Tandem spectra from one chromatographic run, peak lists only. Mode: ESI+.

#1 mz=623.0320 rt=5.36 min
  Peak m/z   Relative
---------------------
   269.920         44
   287.934         57
   289.931         79
   290.915         55
   311.935         48
   331.942        141
   351.950         97
   353.946         54
   373.957         47
   393.963        290
   395.959         52
   413.971        156
   415.967        141
   455.982        209
   457.978         63
   475.990        269
   477.984        416
   478.985         46
   540.003       1000
   541.006         98
   558.014        339
   623.031        777

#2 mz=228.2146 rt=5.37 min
  Peak m/z   Relative
---------------------
    88.043        159
   102.060        117
   125.045         51
   228.214       1000

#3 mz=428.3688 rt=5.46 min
  Peak m/z   Relative
---------------------
    95.053         52
   309.267       1000
   310.268        215
   311.275         62
   324.316         48
   428.363         78

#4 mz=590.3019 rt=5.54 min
  Peak m/z   Relative
---------------------
   164.105         24
   311.283       1000
   312.285        188
   313.290         23
   324.026         23
   510.345         48
   547.278         37

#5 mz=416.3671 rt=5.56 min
  Peak m/z   Relative
---------------------
    95.053         27
   283.249        540
   284.253         93
   297.266       1000
   298.268        275
   299.275         27
   416.369         63

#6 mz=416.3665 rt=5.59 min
  Peak m/z   Relative
---------------------
    95.055         35
   134.091         25
   283.249        344
   284.254         91
   297.266       1000
   298.270        201
   299.273         25
   416.368         46

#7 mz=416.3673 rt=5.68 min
  Peak m/z   Relative
---------------------
    70.029         31
    88.043         61
   114.062        104
   132.075        698
   133.078         66
   150.088         44
   251.032         97
   283.251         35
   297.267         28
   307.099         38
   311.282       1000
   312.285        242
   313.289         31
   416.367        163

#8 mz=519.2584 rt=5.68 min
  Peak m/z   Relative
---------------------
   251.031        216
   252.036         45
   307.099        225
   308.096         43
   363.164        267
   364.161         84
   419.232         70
   438.356         51
   461.352         21
   519.258       1000

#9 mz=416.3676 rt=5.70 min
  Peak m/z   Relative
---------------------
    88.041         22
   114.062        120
   132.075        818
   133.079         87
   150.087         77
   251.033         82
   283.250         29
   297.267         48
   307.098         42
   311.283       1000
   312.285        275
   313.287         22
   416.366        173

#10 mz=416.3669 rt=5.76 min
  Peak m/z   Relative
---------------------
    70.029         23
    84.047         23
    88.043         63
   114.060        104
   132.075        635
   133.077         81
   150.087        118
   251.033         27
   307.101         24
   311.284       1000
   312.286        320
   416.365        214

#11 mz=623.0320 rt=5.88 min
  Peak m/z   Relative
---------------------
   125.964         54
   269.922         59
   289.930         74
   290.914         52
   329.947         52
   331.943        132
   333.940         52
   351.950         96
   353.947         55
   373.955         55
   393.963        258
   395.958         60
   413.970        154
   415.966        150
   455.983        214
   457.979         69
   475.989        251
   477.985        400
   540.004       1000
   541.005         87
   558.015        331
   623.032        741

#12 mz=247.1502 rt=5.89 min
  Peak m/z   Relative
---------------------
    83.023         49
    98.027         64
   107.030         62
   120.053        149
   121.056         46
   124.060       1000
   125.058         76
   148.061        177
   154.048        110

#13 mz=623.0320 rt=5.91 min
  Peak m/z   Relative
---------------------
   125.963         51
   269.923         48
   287.935         46
   289.931         86
   290.915         56
   291.926         47
   331.943        151
   333.939         48
   351.949        100
   353.946         54
   373.955         51
   393.963        263
   413.969        157
   415.966        170
   455.982        223
   457.979         69
   475.989        254
   477.985        383
   540.004       1000
   541.006         76
   558.015        354
   623.031        742

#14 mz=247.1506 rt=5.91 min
  Peak m/z   Relative
---------------------
    83.027         93
    98.029        127
   120.053        264
   124.059       1000
   148.061        291
   154.049        151
   165.094         51

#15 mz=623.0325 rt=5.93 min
  Peak m/z   Relative
---------------------
   269.923         50
   287.933         45
   289.930         83
   290.914         51
   311.936         44
   329.947         52
   331.942        137
   333.939         48
   351.950         91
   353.945         45
   373.956         47
   393.964        228
   413.971        166
   415.966        139
   455.982        209
   457.979         70
   475.989        240
   477.986        371
   540.004       1000
   541.008         77
   558.015        319
   623.032        799

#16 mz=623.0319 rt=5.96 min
  Peak m/z   Relative
---------------------
   269.923         48
   287.935         52
   289.930         85
   290.913         52
   291.926         53
   331.943        124
   351.950         92
   353.947         65
   373.954         50
   393.963        272
   395.959         45
   413.971        146
   415.966        136
   455.982        223
   457.979         67
   475.989        236
   477.985        383
   478.984         45
   540.003       1000
   541.007         91
   558.015        339
   623.032        879

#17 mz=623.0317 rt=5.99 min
  Peak m/z   Relative
---------------------
   269.923         55
   287.934         46
   289.929         61
   290.916         46
   291.924         49
   329.946         41
   331.943        127
   333.939         44
   351.951         94
   353.947         43
   393.962        237
   395.960         41
   413.970        159
   415.966        124
   455.983        197
   457.979         66
   475.990        240
   477.985        349
   540.003       1000
   541.005         98
   558.015        358
   623.031        857

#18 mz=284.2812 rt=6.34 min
  Peak m/z   Relative
---------------------
    71.050         44
    88.043        118
   102.061         56
   116.079         53
   135.091         29
   284.280       1000

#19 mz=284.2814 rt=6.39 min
  Peak m/z   Relative
---------------------
    81.038         34
    88.042        111
   100.045         26
   102.060         91
   116.077         42
   130.094         32
   158.126         23
   200.182         31
   284.281       1000

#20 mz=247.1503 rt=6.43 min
  Peak m/z   Relative
---------------------
    83.027         45
   103.023         52
   107.030        103
   120.053        161
   124.058       1000
   125.062         32
   148.063        195
   153.044         39
   154.048        110
   161.071         31
   165.089         65
   174.105         46

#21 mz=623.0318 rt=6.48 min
  Peak m/z   Relative
---------------------
   125.965         53
   269.922         56
   287.935         57
   289.929        103
   290.915         50
   291.925         68
   329.947         67
   331.943        137
   351.950        108
   353.946         53
   393.964        252
   395.958         64
   413.970        190
   415.965        155
   455.982        244
   457.978         79
   475.989        228
   477.985        429
   540.004       1000
   541.007         88
   558.015        360
   623.032        861

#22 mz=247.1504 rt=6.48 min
  Peak m/z   Relative
---------------------
    98.029         35
   107.031        104
   120.051        124
   124.059       1000
   125.062         52
   148.061        186
   154.049        115
   165.089         59
   189.091         36

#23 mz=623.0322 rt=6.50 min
  Peak m/z   Relative
---------------------
   269.922         50
   289.930         94
   290.914         56
   291.926         47
   329.947         57
   331.943        160
   333.938         51
   349.953         45
   351.950         98
   353.947         52
   373.956         61
   393.963        259
   413.970        150
   415.966        157
   455.982        219
   457.979         71
   475.990        252
   477.986        394
   540.004       1000
   541.005         88
   558.015        360
   623.031        818

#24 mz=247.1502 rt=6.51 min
  Peak m/z   Relative
---------------------
    98.028         57
   107.029        123
   120.054        178
   124.059       1000
   125.059         48
   148.063        263
   154.050        125
   165.090         80

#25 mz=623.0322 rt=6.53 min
  Peak m/z   Relative
---------------------
   125.964         53
   269.922         43
   287.933         55
   289.930         83
   290.914         43
   311.936         43
   331.942        140
   351.952         88
   353.946         51
   373.955         43
   393.963        253
   395.958         48
   413.970        151
   415.966        145
   455.983        205
   457.978         55
   475.989        244
   477.984        379
   540.004       1000
   541.008         90
   558.013        333
   623.032        776

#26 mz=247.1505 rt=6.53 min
  Peak m/z   Relative
---------------------
    70.030         28
    98.029         58
   107.029         52
   120.051        148
   124.059       1000
   125.062         42
   148.062        205
   149.065         41
   154.049         78
   155.051         28
   165.090        105
   189.089         27
   245.116         27

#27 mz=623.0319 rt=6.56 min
  Peak m/z   Relative
---------------------
   269.923         46
   287.935         54
   289.930         73
   329.947         58
   331.943        147
   333.940         46
   351.951        104
   353.946         48
   373.957         49
   393.963        258
   395.957         44
   413.970        174
   415.966        127
   455.982        210
   457.979         65
   475.989        249
   477.986        407
   478.979         45
   540.004       1000
   541.008         94
   558.016        354
   623.032        790

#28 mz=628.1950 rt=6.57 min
  Peak m/z   Relative
---------------------
    73.011         77
   149.021         84
   167.031         74
   223.046        460
   224.047         93
   225.025        389
   266.985         98
   281.038        117
   284.996        469
   285.994        143
   286.991         91
   299.049        567
   300.047        136
   303.008         72
   355.060       1000
   356.061        447
   357.058        246
   359.020        273
   360.019         89
   371.094        176
   372.096         77
   429.083         75

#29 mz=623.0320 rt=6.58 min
  Peak m/z   Relative
---------------------
   125.964         46
   287.935         48
   289.931         82
   290.914         56
   329.948         43
   331.943        147
   351.951        100
   353.946         53
   373.955         46
   393.963        272
   395.959         47
   413.971        174
   415.965        155
   455.982        206
   457.982         71
   475.988        243
   477.986        407
   478.981         44
   540.004       1000
   541.008         87
   558.015        355
   623.032        855

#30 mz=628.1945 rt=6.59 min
  Peak m/z   Relative
---------------------
    73.012         79
   149.020         94
   167.033         83
   223.046        412
   224.048        116
   225.027        304
   266.985         98
   281.039        123
   284.997        429
   285.999         92
   299.048        516
   300.049        116
   301.051         95
   355.060       1000
   356.061        449
   357.059        188
   359.019        215
   360.019         99
   371.091        137
   373.071         81
   429.086         73
   625.039         87

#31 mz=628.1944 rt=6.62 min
  Peak m/z   Relative
---------------------
    73.011        234
   149.020        143
   207.013         80
   223.046        554
   224.046        108
   225.026        260
   227.009        103
   266.982        113
   281.038        105
   284.995        403
   285.999        136
   287.001        103
   299.048        474
   300.051        166
   355.063       1000
   356.060        320
   357.056        156
   359.019        385
   360.019        108
   371.093        147
   372.091         84
   625.035        226

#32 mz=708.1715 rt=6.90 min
  Peak m/z   Relative
---------------------
   223.045         67
   224.048         55
   225.031         53
   226.028         33
   283.040         43
   285.995         56
   286.997         37
   299.050         71
   300.052         62
   301.048         66
   355.057         83
   356.060         90
   357.057        177
   358.059         84
   359.019         35
   359.055         50
   360.019         86
   361.016        127
   362.017         65
   374.093         36
   495.262         58
   708.170       1000

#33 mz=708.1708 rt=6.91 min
  Peak m/z   Relative
---------------------
    73.012         50
   223.047         62
   224.047         55
   225.042         63
   226.027         42
   286.994         97
   299.051         62
   300.047         79
   301.046        101
   302.053         46
   355.063         78
   356.062        118
   357.058        234
   358.059        139
   359.016         61
   359.057         43
   360.021         42
   361.020         73
   362.019         68
   607.389         60
   663.457         43
   708.172       1000

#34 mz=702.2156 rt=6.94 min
  Peak m/z   Relative
---------------------
    73.011        111
   167.031        102
   194.982         95
   223.046        500
   224.048        108
   225.026        236
   281.038        154
   284.995        381
   299.050        568
   300.051        171
   341.008        112
   355.060       1000
   356.060        373
   357.057        233
   359.020        537
   360.020        136
   361.018        108
   371.091        273
   372.091        112
   373.076         93
   429.083        248
   430.082        104

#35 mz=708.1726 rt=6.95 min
  Peak m/z   Relative
---------------------
   224.045         90
   227.022         79
   283.033         47
   284.995         46
   286.995         80
   299.048        132
   300.051         45
   301.045        148
   355.059         97
   356.063        107
   357.059        200
   358.062        109
   359.060         53
   361.016         71
   374.087         51
   432.074         47
   495.261         78
   496.266         98
   551.326         62
   607.391        106
   663.461         56
   708.169       1000

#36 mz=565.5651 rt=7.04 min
  Peak m/z   Relative
---------------------
   233.110         29
   281.280        186
   282.265        992
   283.269        250
   284.275         28
   299.293        167
   300.295         30
   309.315        180
   310.298       1000
   311.302        267
   312.303         27
   327.325        174
   328.328         51

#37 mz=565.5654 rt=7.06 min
  Peak m/z   Relative
---------------------
   281.281        111
   282.266       1000
   283.269        257
   284.278         26
   299.294        188
   300.296         52
   309.316        137
   310.298        993
   311.302        252
   312.309         44
   327.327        136
   328.327         57
   565.561         37

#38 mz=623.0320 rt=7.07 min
  Peak m/z   Relative
---------------------
   269.922         66
   287.934         53
   289.930        101
   290.914         57
   291.926         63
   331.943        139
   333.937         51
   351.950        104
   353.946         55
   373.955         57
   393.962        259
   395.959         54
   413.970        162
   415.967        163
   455.983        221
   457.979         76
   475.989        260
   477.985        395
   540.004       1000
   541.005         84
   558.015        325
   623.032        774

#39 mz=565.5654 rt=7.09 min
  Peak m/z   Relative
---------------------
   281.281        106
   282.266       1000
   283.269        241
   299.293        158
   300.298         29
   309.314        166
   310.299        952
   311.302        235
   312.304         35
   327.326        160
   328.329         50
   565.564         58

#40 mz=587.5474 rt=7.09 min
  Peak m/z   Relative
---------------------
   255.220         27
   310.296         37
   558.017        177
   584.504         27
   585.435         70
   586.043         63
   587.547       1000

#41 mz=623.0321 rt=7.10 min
  Peak m/z   Relative
---------------------
   125.964         56
   269.922         49
   289.930         84
   290.915         50
   291.925         47
   329.948         40
   331.943        126
   351.951         91
   353.946         63
   373.956         46
   393.963        262
   395.959         46
   413.970        150
   415.967        138
   455.982        189
   457.979         56
   475.989        238
   477.985        349
   540.004       1000
   541.004         89
   558.016        314
   623.032        744

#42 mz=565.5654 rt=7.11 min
  Peak m/z   Relative
---------------------
   281.282        211
   282.266        922
   283.269        223
   284.273         33
   299.292        116
   300.296         55
   309.313        151
   310.298       1000
   311.303        201
   312.313         23
   327.326        165
   328.329         42
   565.562         29

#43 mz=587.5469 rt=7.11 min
  Peak m/z   Relative
---------------------
   255.218         33
   475.990         39
   558.015        140
   584.530         23
   585.432         45
   586.045         39
   587.548       1000

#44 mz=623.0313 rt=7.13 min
  Peak m/z   Relative
---------------------
   269.922         42
   287.934         41
   289.930         78
   290.915         45
   291.926         53
   329.948         45
   331.943        114
   351.951         84
   353.947         45
   373.956         51
   393.962        223
   413.970        137
   415.967        136
   455.983        208
   457.979         61
   475.990        237
   477.985        349
   478.983         44
   540.004       1000
   541.007         80
   558.015        310
   623.032        776

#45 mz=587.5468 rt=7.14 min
  Peak m/z   Relative
---------------------
   237.093         18
   283.249         19
   310.297         22
   393.961         26
   455.975         19
   495.998         19
   558.011        171
   585.065         20
   585.428         40
   586.044         66
   587.548       1000

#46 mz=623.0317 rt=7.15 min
  Peak m/z   Relative
---------------------
   125.963         53
   269.922         51
   287.935         53
   289.930         91
   290.915         58
   291.924         49
   331.943        150
   333.938         52
   351.950         98
   353.947         49
   373.957         58
   393.963        243
   413.971        146
   415.965        135
   455.983        212
   457.979         72
   475.990        235
   477.985        378
   540.004       1000
   541.006         93
   558.015        326
   623.032        799

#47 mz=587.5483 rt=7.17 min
  Peak m/z   Relative
---------------------
   310.299         16
   475.180         14
   531.243         18
   558.014        112
   559.010         22
   585.430         13
   586.047         41
   587.547       1000

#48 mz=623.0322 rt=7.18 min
  Peak m/z   Relative
---------------------
   269.921         46
   287.934         46
   289.930         68
   290.915         45
   329.948         48
   331.943        134
   333.938         42
   351.952         93
   373.959         40
   391.968         41
   393.963        245
   395.958         47
   413.970        145
   415.966        160
   455.983        198
   457.980         79
   475.989        217
   477.985        353
   540.004       1000
   541.006         88
   558.015        345
   623.032        773

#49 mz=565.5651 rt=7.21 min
  Peak m/z   Relative
---------------------
   281.281        194
   282.266       1000
   283.269        199
   284.272         22
   299.293        184
   300.296         59
   309.314        181
   310.299        933
   311.302        238
   312.305         34
   327.326        189
   328.330         48
   565.563         42

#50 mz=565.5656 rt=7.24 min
  Peak m/z   Relative
---------------------
   281.282        131
   282.266        994
   283.270        202
   284.272         21
   299.293        186
   300.296         39
   309.315        149
   310.299       1000
   311.303        257
   312.308         27
   327.327        181
   328.330         47
   565.563         45

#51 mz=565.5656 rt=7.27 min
  Peak m/z   Relative
---------------------
   281.282        163
   282.266        964
   283.269        226
   284.275         26
   299.293        185
   300.296         56
   309.314        174
   310.299       1000
   311.302        230
   312.307         25
   327.326        170
   328.331         49
   565.564         35

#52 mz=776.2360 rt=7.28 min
  Peak m/z   Relative
---------------------
   149.020         70
   167.033         97
   223.047        278
   224.046         75
   225.024        165
   281.037        102
   284.997        309
   299.049        505
   300.050        154
   341.007         89
   355.061       1000
   356.062        396
   357.059        217
   358.058         66
   359.020        434
   360.020        144
   361.016        128
   371.093        203
   372.094         84
   415.032         71
   429.083        156
   430.085         87

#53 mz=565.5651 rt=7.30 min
  Peak m/z   Relative
---------------------
   281.282        184
   282.266       1000
   283.269        245
   284.272         24
   299.294        193
   300.298         43
   309.314        142
   310.299        969
   311.303        257
   327.327        179
   328.328         47
   565.562         47

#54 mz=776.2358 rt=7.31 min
  Peak m/z   Relative
---------------------
   167.033        113
   223.045        282
   224.047         76
   225.027        115
   281.038        169
   284.995        267
   297.071         84
   299.049        498
   300.051        176
   301.046         77
   341.007        124
   355.061       1000
   356.061        351
   357.059        249
   359.019        507
   360.021        177
   361.019         95
   371.093        292
   372.096        110
   373.091         78
   429.081        189
   430.088         87

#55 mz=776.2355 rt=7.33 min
  Peak m/z   Relative
---------------------
    73.011         70
   149.020         96
   167.034         91
   194.985         87
   223.046        335
   224.042         62
   225.024         91
   281.037        167
   284.993        272
   299.048        350
   300.053         67
   341.006         96
   355.061       1000
   356.059        228
   357.055        124
   358.056         72
   359.018        308
   360.016        194
   361.019         97
   371.092        301
   373.070         76
   429.082        228

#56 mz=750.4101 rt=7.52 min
  Peak m/z   Relative
---------------------
   693.353         37
   694.360         23
   709.384       1000
   710.387        565
   711.381        562
   712.382        225
   713.384         51

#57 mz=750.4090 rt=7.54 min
  Peak m/z   Relative
---------------------
   190.879         24
   693.354         41
   695.351         25
   709.382       1000
   710.383        551
   711.382        605
   712.382        247
   713.388         49

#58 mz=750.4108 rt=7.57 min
  Peak m/z   Relative
---------------------
   653.322         20
   693.350         31
   695.347         27
   709.383       1000
   710.387        623
   711.381        576
   712.382        236
   713.390         67

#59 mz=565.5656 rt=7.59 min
  Peak m/z   Relative
---------------------
   281.282        171
   282.266       1000
   283.269        197
   284.276         25
   299.293        245
   300.295         51
   309.314        163
   310.299        998
   311.302        288
   327.326        232
   328.328         58
   565.564         63

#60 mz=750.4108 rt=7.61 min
  Peak m/z   Relative
---------------------
   693.357         41
   709.382       1000
   710.385        466
   711.383        623
   712.386        184
   713.392         35
   750.404         22

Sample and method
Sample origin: Staphylococcus sp.
MS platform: impact HD
Study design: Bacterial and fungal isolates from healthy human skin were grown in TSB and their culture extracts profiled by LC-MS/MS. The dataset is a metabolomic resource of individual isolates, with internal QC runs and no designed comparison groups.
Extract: SPE HLB, 100% MeOH elution
Medium: TSB
Material: culture extract of skin isolate
Setting: human skin isolate
Study: Human Skin Microbiome Isolates
Tags: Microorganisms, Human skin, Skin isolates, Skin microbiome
